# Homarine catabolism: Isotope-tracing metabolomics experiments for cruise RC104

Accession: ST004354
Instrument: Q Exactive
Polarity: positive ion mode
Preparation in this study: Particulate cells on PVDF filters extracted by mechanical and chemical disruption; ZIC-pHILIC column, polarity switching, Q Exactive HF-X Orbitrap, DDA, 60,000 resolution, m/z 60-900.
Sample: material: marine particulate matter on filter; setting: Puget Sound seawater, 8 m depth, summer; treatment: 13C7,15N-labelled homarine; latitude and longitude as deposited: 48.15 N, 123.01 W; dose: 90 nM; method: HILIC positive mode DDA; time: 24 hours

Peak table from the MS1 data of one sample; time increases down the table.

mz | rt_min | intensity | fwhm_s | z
388.2540 | 1.85 | 2.5e4 | 22 | -
342.2273 | 1.85 | 2.0e4 | 42 | -
191.0307 | 1.85 | 1.7e4 | 24 | -
350.1960 | 1.85 | 1.5e4 | 33 | -
399.2933 | 1.85 | 1.3e4 | 24 | -
454.2282 | 1.85 | 1.2e4 | 19 | -
314.1960 | 1.85 | 1.2e4 | 38 | -
552.2651 | 1.85 | 1.1e4 | 15 | -
328.2116 | 1.85 | 1.1e4 | 44 | -
116.1072 | 1.85 | 1.0e4 | 25 | -
364.2480 | 1.85 | 9.3e3 | 40 | -
215.0888 | 1.85 | 8.6e3 | 31 | -
318.1910 | 1.85 | 8.3e3 | 18 | -
172.1525 | 1.85 | 8.3e3 | 9 | -
312.2015 | 1.88 | 2.5e4 | 19 | -
294.1545 | 1.88 | 2.3e4 | 16 | -
215.1753 | 1.88 | 2.0e4 | 24 | -
482.2597 | 1.88 | 1.8e4 | 19 | -
171.1379 | 1.88 | 1.6e4 | 27 | -
270.1910 | 1.88 | 1.3e4 | 24 | -
450.2332 | 1.88 | 1.2e4 | 39 | -
327.2011 | 1.88 | 1.1e4 | 13 | -
358.2223 | 1.88 | 1.1e4 | 28 | -
235.0803 | 1.88 | 1.0e4 | 28 | -
187.1441 | 1.88 | 9.2e3 | 9 | -
312.1804 | 1.88 | 8.2e3 | 18 | -
93.0219 | 1.88 | 7.6e3 | 27 | -
422.2382 | 1.90 | 3.1e4 | 19 | -
205.1071 | 1.90 | 1.1e4 | 21 | -
128.0707 | 1.90 | 1.1e4 | 27 | -
328.2328 | 1.90 | 9.7e3 | 18 | -
253.1644 | 1.90 | 8.9e3 | 12 | -
283.1750 | 1.93 | 2.4e4 | 21 | -
181.1223 | 1.93 | 2.3e4 | 30 | -
125.0962 | 1.93 | 1.1e4 | 37 | -
340.2329 | 1.93 | 1.0e4 | 10 | -
380.2065 | 1.93 | 8.7e3 | 12 | -
218.2114 | 1.95 | 3.5e4 | 31 | -
240.1442 | 1.95 | 1.6e4 | 15 | -
209.1383 | 1.95 | 1.5e4 | 21 | -
276.1806 | 1.95 | 1.3e4 | 28 | -
319.0545 | 1.95 | 1.0e4 | 36 | -
380.1583 | 1.95 | 7.3e3 | 11 | -
532.2966 | 1.98 | 2.3e4 | 22 | -
223.1176 | 1.98 | 1.6e4 | 19 | -
275.1752 | 1.98 | 6.7e3 | 16 | -
172.1332 | 2.00 | 3.0e4 | 37 | -
107.0859 | 2.00 | 1.6e4 | 58 | -
418.2069 | 2.00 | 1.3e4 | 25 | -
260.1856 | 2.00 | 1.3e4 | 36 | -
149.0961 | 2.00 | 1.2e4 | 59 | -
280.1390 | 2.00 | 1.1e4 | 18 | -
286.2010 | 2.00 | 8.2e3 | 19 | -
161.0631 | 2.00 | 7.8e3 | 16 | -
371.3267 | 2.00 | 7.8e3 | 22 | -
167.1067 | 2.03 | 5.0e4 | 30 | -
376.1963 | 2.03 | 2.9e4 | 19 | -
248.1855 | 2.03 | 2.8e4 | 24 | -
185.1172 | 2.03 | 2.3e4 | 27 | -
245.1859 | 2.03 | 2.0e4 | 22 | -
396.8014 | 2.03 | 1.2e4 | 35 | -
466.2801 | 2.03 | 1.0e4 | 18 | -
329.2434 | 2.03 | 1.0e4 | 10 | -
140.1070 | 2.03 | 9.3e3 | 50 | -
440.2128 | 2.03 | 8.5e3 | 10 | -
380.2277 | 2.03 | 8.3e3 | 12 | -
348.1650 | 2.05 | 2.2e4 | 19 | -
153.0910 | 2.05 | 1.4e4 | 58 | -
288.1804 | 2.05 | 9.8e3 | 44 | -
330.1908 | 2.05 | 8.9e3 | 9 | -
136.0216 | 2.05 | 8.1e3 | 25 | -
108.0685 | 2.05 | 7.6e3 | 15 | -
158.0964 | 2.05 | 7.5e3 | 9 | -
280.1753 | 2.05 | 7.3e3 | 19 | -
340.2594 | 2.08 | 2.5e4 | 25 | -
372.2743 | 2.08 | 2.4e4 | 21 | -
95.0496 | 2.08 | 2.4e4 | 34 | -
152.1281 | 2.08 | 2.3e4 | 25 | -
143.1067 | 2.08 | 1.3e4 | 27 | -
111.0807 | 2.08 | 1.1e4 | 50 | -
226.1284 | 2.08 | 8.8e3 | 13 | -
143.0703 | 2.08 | 8.4e3 | 15 | -
85.0654 | 2.08 | 7.4e3 | 17 | -
117.0661 | 2.08 | 7.1e3 | 15 | -
229.1910 | 2.08 | 6.2e3 | 12 | -
334.1858 | 2.10 | 3.2e4 | 19 | -
117.1025 | 2.10 | 3.1e4 | 24 | -
442.2282 | 2.10 | 1.9e4 | 19 | -
274.1648 | 2.10 | 1.6e4 | 28 | -
566.4274 | 2.10 | 1.6e4 | 27 | -
93.0704 | 2.10 | 1.2e4 | 37 | -
182.1387 | 2.10 | 1.1e4 | 16 | -
300.1804 | 2.10 | 1.1e4 | 43 | -
344.1913 | 2.10 | 9.9e3 | 11 | -
191.0914 | 2.10 | 9.2e3 | 15 | -
498.3059 | 2.10 | 8.9e3 | 24 | -
708.5111 | 2.10 | 7.7e3 | 16 | -
170.1540 | 2.10 | 7.5e3 | 10 | -
171.1016 | 2.10 | 7.3e3 | 14 | -
246.2063 | 2.13 | 1.7e4 | 25 | -
186.1488 | 2.13 | 1.2e4 | 28 | -
220.1543 | 2.13 | 1.0e4 | 21 | -
200.1281 | 2.13 | 9.4e3 | 18 | -
179.1278 | 2.13 | 8.6e3 | 16 | -
284.1854 | 2.13 | 8.4e3 | 22 | -
139.0754 | 2.13 | 6.6e3 | 17 | -
404.1913 | 2.13 | 6.6e3 | 19 | -
134.0635 | 2.13 | 6.2e3 | 13 | -
107.0706 | 2.15 | 2.4e4 | 28 | -
366.1758 | 2.15 | 2.0e4 | 19 | -
284.2063 | 2.15 | 1.6e4 | 22 | -
526.3376 | 2.15 | 1.4e4 | 27 | -
195.8297 | 2.15 | 1.2e4 | 15 | -
302.1597 | 2.15 | 1.1e4 | 26 | -
191.1391 | 2.15 | 1.1e4 | 15 | -
140.0107 | 2.15 | 1.0e4 | 18 | -
152.1070 | 2.15 | 7.6e3 | 28 | -
113.0600 | 2.15 | 7.2e3 | 12 | -
184.1332 | 2.15 | 7.0e3 | 18 | -
217.1045 | 2.18 | 4.2e4 | 15 | -
453.3435 | 2.18 | 2.9e4 | 24 | -
158.1176 | 2.18 | 1.3e4 | 43 | -
109.0764 | 2.18 | 1.2e4 | 26 | -
192.9445 | 2.18 | 1.1e4 | 28 | -
265.1546 | 2.18 | 9.7e3 | 12 | -
323.1698 | 2.18 | 8.1e3 | 12 | -
174.1489 | 2.18 | 7.8e3 | 12 | -
264.1146 | 2.18 | 7.6e3 | 9 | -
216.1706 | 2.18 | 6.7e3 | 9 | -
355.3681 | 2.18 | 6.5e3 | 12 | -
219.0569 | 2.20 | 4.6e4 | 12 | -
679.5117 | 2.20 | 1.1e4 | 37 | -
126.0915 | 2.20 | 1.0e4 | 31 | -
91.0422 | 2.20 | 9.1e3 | 41 | -
124.0952 | 2.20 | 8.7e3 | 28 | -
110.0967 | 2.20 | 8.6e3 | 18 | -
358.1857 | 2.20 | 8.2e3 | 19 | -
390.2847 | 2.20 | 7.9e3 | 7 | -
282.1546 | 2.23 | 2.8e4 | 24 | -
230.1751 | 2.23 | 2.5e4 | 13 | -
212.1643 | 2.23 | 2.2e4 | 9 | -
422.2019 | 2.23 | 2.1e4 | 19 | -
275.2328 | 2.23 | 1.4e4 | 9 | -
243.1703 | 2.23 | 1.1e4 | 35 | -
265.1281 | 2.23 | 9.7e3 | 7 | -
216.0960 | 2.23 | 8.8e3 | 25 | -
234.1700 | 2.23 | 8.2e3 | 15 | -
300.1652 | 2.25 | 5.1e4 | 15 | -
231.1703 | 2.25 | 3.4e4 | 15 | -
394.1707 | 2.25 | 2.1e4 | 18 | -
306.1909 | 2.25 | 1.7e4 | 21 | -
246.1699 | 2.25 | 1.2e4 | 49 | -
147.1128 | 2.25 | 9.8e3 | 13 | -
346.1859 | 2.25 | 8.4e3 | 28 | -
168.1019 | 2.25 | 8.1e3 | 12 | -
283.1386 | 2.27 | 2.0e4 | 13 | -
153.1022 | 2.27 | 9.0e3 | 24 | -
346.2222 | 2.27 | 7.7e3 | 16 | -
329.1205 | 2.30 | 2.4e4 | 9 | -
348.2743 | 2.30 | 1.5e4 | 10 | -
213.1464 | 2.30 | 1.3e4 | 24 | -
320.2430 | 2.30 | 1.2e4 | 6 | -
171.1016 | 2.30 | 1.0e4 | 9 | -
159.1492 | 2.30 | 1.0e4 | 16 | -
88.1126 | 2.30 | 8.3e3 | 18 | -
137.0961 | 2.30 | 8.2e3 | 7 | -
318.2273 | 2.30 | 7.3e3 | 6 | -
166.1227 | 2.30 | 6.4e3 | 12 | -
324.1652 | 2.32 | 4.9e4 | 12 | -
351.2164 | 2.32 | 4.4e4 | 12 | 1
126.0551 | 2.32 | 3.2e4 | 16 | -
386.2019 | 2.32 | 2.7e4 | 10 | -
307.1174 | 2.32 | 2.0e4 | 7 | -
364.2116 | 2.32 | 1.4e4 | 10 | -
373.1987 | 2.32 | 1.3e4 | 7 | -
318.1546 | 2.32 | 1.3e4 | 10 | -
155.1179 | 2.32 | 1.1e4 | 24 | -
285.2284 | 2.32 | 1.0e4 | 6 | -
187.1441 | 2.32 | 1.0e4 | 21 | -
302.2072 | 2.32 | 8.8e3 | 9 | -
209.1649 | 2.32 | 8.6e3 | 21 | -
368.2431 | 2.35 | 3.9e4 | 15 | -
124.0759 | 2.35 | 3.5e4 | 25 | -
392.2430 | 2.35 | 3.0e4 | 10 | -
158.0924 | 2.35 | 2.4e4 | 16 | -
350.1808 | 2.35 | 1.3e4 | 9 | -
139.0947 | 2.35 | 7.6e3 | 15 | -
111.0637 | 2.35 | 7.1e3 | 22 | -
137.0710 | 2.35 | 7.0e3 | 17 | -
155.1066 | 2.37 | 4.5e4 | 12 | -
450.2851 | 2.37 | 4.0e4 | 9 | -
199.0402 | 2.37 | 3.9e4 | 6 | -
198.1489 | 2.37 | 3.7e4 | 6 | -
288.1441 | 2.37 | 3.7e4 | 7 | -
366.2274 | 2.37 | 3.3e4 | 9 | -
216.1595 | 2.37 | 2.9e4 | 7 | -
438.2333 | 2.37 | 2.7e4 | 6 | -
269.0994 | 2.37 | 2.6e4 | 6 | -
344.2432 | 2.37 | 2.3e4 | 12 | -
414.2849 | 2.37 | 2.1e4 | 18 | -
316.2118 | 2.37 | 1.8e4 | 9 | -
275.1124 | 2.37 | 1.8e4 | 7 | -
217.1547 | 2.37 | 1.6e4 | 6 | -
338.1961 | 2.37 | 1.6e4 | 6 | -
272.2332 | 2.37 | 1.5e4 | 10 | -
304.1753 | 2.37 | 1.5e4 | 55 | -
129.1024 | 2.37 | 1.5e4 | 46 | -
303.1589 | 2.37 | 1.4e4 | 10 | -
222.1336 | 2.37 | 1.3e4 | 7 | -
180.1019 | 2.37 | 1.3e4 | 24 | -
201.1122 | 2.37 | 1.3e4 | 10 | -
406.2223 | 2.37 | 1.2e4 | 13 | -
358.2222 | 2.37 | 1.2e4 | 13 | -
243.0863 | 2.37 | 1.1e4 | 10 | -
231.0862 | 2.37 | 9.9e3 | 6 | -
163.0754 | 2.37 | 7.4e3 | 22 | -
240.1706 | 2.37 | 7.2e3 | 25 | -
196.1544 | 2.40 | 5.1e4 | 9 | -
436.2694 | 2.40 | 4.6e4 | 6 | -
211.0966 | 2.40 | 4.4e4 | 7 | -
294.1546 | 2.40 | 3.7e4 | 6 | -
382.1707 | 2.40 | 3.5e4 | 7 | -
370.1708 | 2.40 | 3.2e4 | 6 | -
362.2536 | 2.40 | 3.1e4 | 6 | -
278.1598 | 2.40 | 3.0e4 | 7 | -
433.2585 | 2.40 | 3.0e4 | 6 | -
358.2070 | 2.40 | 3.0e4 | 9 | -
326.1808 | 2.40 | 2.8e4 | 7 | -
95.0860 | 2.40 | 2.8e4 | 12 | -
408.2381 | 2.40 | 2.7e4 | 6 | -
410.2020 | 2.40 | 2.7e4 | 7 | -
322.1860 | 2.40 | 2.7e4 | 6 | -
155.0703 | 2.40 | 2.6e4 | 6 | -
232.1543 | 2.40 | 2.6e4 | 4 | -
310.1495 | 2.40 | 2.5e4 | 10 | -
386.2535 | 2.40 | 2.4e4 | 9 | -
111.0444 | 2.40 | 2.3e4 | 9 | -
204.1231 | 2.40 | 2.3e4 | 4 | -
153.0546 | 2.40 | 2.2e4 | 6 | -
428.2642 | 2.40 | 2.2e4 | 7 | -
354.1758 | 2.40 | 2.1e4 | 10 | -
244.1544 | 2.40 | 2.1e4 | 7 | -
97.0653 | 2.40 | 2.1e4 | 13 | -
414.2485 | 2.40 | 2.0e4 | 6 | -
394.2588 | 2.40 | 1.9e4 | 7 | -
365.1954 | 2.40 | 1.9e4 | 7 | -
169.0859 | 2.40 | 1.9e4 | 7 | -
306.1547 | 2.40 | 1.9e4 | 25 | -
340.1966 | 2.40 | 1.8e4 | 7 | -
237.1233 | 2.40 | 1.8e4 | 4 | -
125.0599 | 2.40 | 1.8e4 | 13 | -
400.2329 | 2.40 | 1.8e4 | 9 | -
426.2485 | 2.40 | 1.8e4 | 7 | -
211.1077 | 2.40 | 1.8e4 | 21 | -
262.1648 | 2.40 | 1.7e4 | 55 | -
166.0863 | 2.40 | 1.6e4 | 21 | -
386.2172 | 2.40 | 1.6e4 | 6 | -
434.2536 | 2.40 | 1.6e4 | 7 | -
380.2066 | 2.40 | 1.6e4 | 7 | -
264.1805 | 2.40 | 1.6e4 | 6 | -
382.2587 | 2.40 | 1.6e4 | 12 | -
218.1387 | 2.40 | 1.6e4 | 13 | -
123.0805 | 2.40 | 1.6e4 | 9 | -
258.1700 | 2.40 | 1.5e4 | 9 | -
193.1336 | 2.40 | 1.5e4 | 46 | -
450.2486 | 2.40 | 1.5e4 | 9 | -
398.2537 | 2.40 | 1.5e4 | 7 | -
402.2487 | 2.40 | 1.5e4 | 9 | -
400.2694 | 2.40 | 1.5e4 | 9 | -
398.2021 | 2.40 | 1.4e4 | 4 | -
430.2799 | 2.40 | 1.4e4 | 20 | -
368.1913 | 2.40 | 1.4e4 | 16 | -
128.1071 | 2.40 | 1.3e4 | 41 | -
173.1173 | 2.40 | 1.3e4 | 12 | -
182.1176 | 2.40 | 1.3e4 | 108 | -
356.2065 | 2.40 | 1.2e4 | 15 | -
248.1493 | 2.40 | 1.2e4 | 13 | -
272.1703 | 2.40 | 1.2e4 | 6 | -
398.2172 | 2.40 | 1.1e4 | 12 | -
290.1960 | 2.40 | 1.1e4 | 36 | -
88.0398 | 2.40 | 1.1e4 | 9 | -
158.0813 | 2.40 | 1.1e4 | 15 | -
276.1441 | 2.40 | 1.1e4 | 21 | -
139.0754 | 2.40 | 1.0e4 | 15 | -
370.2224 | 2.40 | 1.0e4 | 7 | -
296.1703 | 2.40 | 9.7e3 | 34 | -
272.1491 | 2.40 | 9.4e3 | 29 | -
181.0859 | 2.40 | 9.2e3 | 10 | -
211.1442 | 2.40 | 8.9e3 | 6 | -
216.1230 | 2.40 | 8.9e3 | 6 | -
120.0810 | 2.40 | 8.4e3 | 38 | -
316.2845 | 2.40 | 8.4e3 | 20 | -
244.1179 | 2.40 | 8.3e3 | 13 | -
274.1284 | 2.40 | 8.2e3 | 18 | -
132.1020 | 2.42 | 4.2e4 | 13 | -
464.3006 | 2.42 | 3.3e4 | 6 | -
246.1336 | 2.42 | 2.9e4 | 9 | -
206.1388 | 2.42 | 2.8e4 | 9 | -
256.1655 | 2.42 | 2.7e4 | 12 | -
314.1807 | 2.42 | 2.4e4 | 9 | -
372.2492 | 2.42 | 1.5e4 | 7 | -
186.1125 | 2.42 | 1.5e4 | 25 | -
154.0862 | 2.42 | 1.4e4 | 20 | -
152.0706 | 2.42 | 1.4e4 | 12 | -
156.1020 | 2.42 | 1.3e4 | 35 | -
172.0968 | 2.42 | 1.2e4 | 46 | -
142.0863 | 2.42 | 1.1e4 | 37 | -
144.1019 | 2.42 | 1.1e4 | 74 | -
156.9907 | 2.45 | 2.6e4 | 25 | -
315.3005 | 2.45 | 1.6e4 | 29 | -
161.0809 | 2.45 | 1.1e4 | 6 | -
129.1387 | 2.45 | 9.2e3 | 55 | -
84.0580 | 2.47 | 3.5e4 | 19 | -
203.9556 | 2.47 | 9.4e3 | 31 | -
141.0509 | 2.47 | 9.0e3 | 44 | -
140.0212 | 2.47 | 7.5e3 | 16 | -
148.0968 | 2.47 | 7.2e3 | 19 | -
237.1960 | 2.47 | 6.7e3 | 15 | -
128.0820 | 2.47 | 6.4e3 | 114 | -
62.9825 | 2.49 | 4.4e4 | 186 | -
137.9838 | 2.49 | 1.4e4 | 27 | -
162.9844 | 2.49 | 9.8e3 | 24 | -
219.1227 | 2.49 | 9.7e3 | 22 | -
196.0804 | 2.49 | 6.8e3 | 192 | -
126.0915 | 2.49 | 6.6e3 | 87 | -
298.0967 | 2.52 | 1.6e4 | 22 | -
111.0668 | 2.52 | 6.3e3 | 54 | -
98.0605 | 2.52 | 6.2e3 | 19 | -
268.1542 | 2.52 | 6.0e3 | 12 | -
123.0405 | 2.54 | 2.7e4 | 52 | -
256.0588 | 2.54 | 1.3e4 | 176 | -
257.1130 | 2.54 | 1.3e4 | 22 | -
202.9215 | 2.54 | 9.6e3 | 46 | -
111.0394 | 2.54 | 7.8e3 | 61 | -
213.9311 | 2.54 | 6.8e3 | 107 | -
157.0285 | 2.54 | 6.5e3 | 31 | -
97.9918 | 2.57 | 3.7e4 | 44 | -
228.1441 | 2.57 | 1.4e4 | 40 | -
212.0327 | 2.57 | 1.2e4 | 151 | -
195.0879 | 2.57 | 1.1e4 | 46 | -
213.0936 | 2.57 | 7.9e3 | 27 | -
153.0506 | 2.57 | 6.5e3 | 49 | -
162.9290 | 2.57 | 6.3e3 | 23 | -
215.0888 | 2.59 | 8.0e3 | 18 | -
341.0364 | 2.62 | 8.6e3 | 179 | -
193.0948 | 2.62 | 7.5e3 | 201 | -
242.2225 | 2.64 | 2.8e4 | 77 | -
168.9460 | 2.64 | 1.6e4 | 177 | -
146.0600 | 2.64 | 9.1e3 | 25 | -
162.9070 | 2.64 | 8.7e3 | 95 | -
213.0939 | 2.64 | 7.2e3 | 46 | -
182.0236 | 2.64 | 6.9e3 | 42 | -
175.0965 | 2.67 | 2.6e4 | 51 | -
233.1859 | 2.67 | 7.6e3 | 21 | -
165.0400 | 2.69 | 4.1e4 | 28 | -
89.0715 | 2.69 | 2.1e4 | 34 | -
102.0342 | 2.69 | 1.5e4 | 43 | -
141.9545 | 2.69 | 8.4e3 | 39 | -
235.9129 | 2.69 | 7.6e3 | 28 | -
184.9200 | 2.69 | 6.3e3 | 82 | -
184.8889 | 2.74 | 7.2e3 | 157 | -
124.0969 | 2.74 | 7.0e3 | 36 | -
79.0218 | 2.79 | 6.5e3 | 30 | -
189.2074 | 2.79 | 6.1e3 | 30 | -
124.0525 | 2.82 | 1.2e4 | 31 | -
112.0760 | 2.82 | 1.0e4 | 59 | -
222.1124 | 2.82 | 7.1e3 | 28 | -
154.0975 | 2.82 | 6.0e3 | 46 | -
99.0557 | 2.84 | 2.9e4 | 42 | -
210.1336 | 2.87 | 1.9e4 | 54 | -
126.0654 | 2.87 | 7.6e3 | 19 | -
296.0513 | 2.87 | 6.0e3 | 43 | -
126.0547 | 2.89 | 1.1e4 | 9 | -
185.1033 | 2.92 | 2.1e4 | 28 | -
157.1700 | 2.92 | 1.2e4 | 130 | -
127.0625 | 2.92 | 1.0e4 | 27 | -
96.0642 | 2.92 | 7.8e3 | 43 | -
130.0725 | 2.94 | 9.3e3 | 28 | -
211.1693 | 2.94 | 7.2e3 | 52 | -
237.1960 | 2.94 | 7.2e3 | 46 | -
163.9332 | 2.94 | 7.0e3 | 182 | -
257.0994 | 2.94 | 6.0e3 | 28 | -
97.0401 | 2.99 | 3.0e4 | 33 | -
217.1070 | 2.99 | 3.0e4 | 13 | -
167.0927 | 2.99 | 2.4e4 | 34 | -
106.9719 | 2.99 | 1.2e4 | 164 | -
126.0550 | 2.99 | 1.0e4 | 18 | -
131.0816 | 3.02 | 6.1e3 | 45 | -
188.0270 | 3.04 | 8.1e3 | 176 | -
244.1906 | 3.04 | 7.1e3 | 133 | -
264.1077 | 3.07 | 1.1e4 | 55 | -
292.1389 | 3.12 | 2.1e4 | 58 | -
148.0393 | 3.12 | 8.0e3 | 94 | -
148.0966 | 3.12 | 6.6e3 | 24 | -
300.9977 | 3.12 | 6.5e3 | 95 | -
202.1073 | 3.12 | 5.8e3 | 19 | -
246.2427 | 3.14 | 6.1e3 | 25 | -
166.0612 | 3.16 | 6.6e3 | 31 | -
80.9485 | 3.16 | 6.0e3 | 60 | -
371.3630 | 3.19 | 5.9e3 | 15 | -
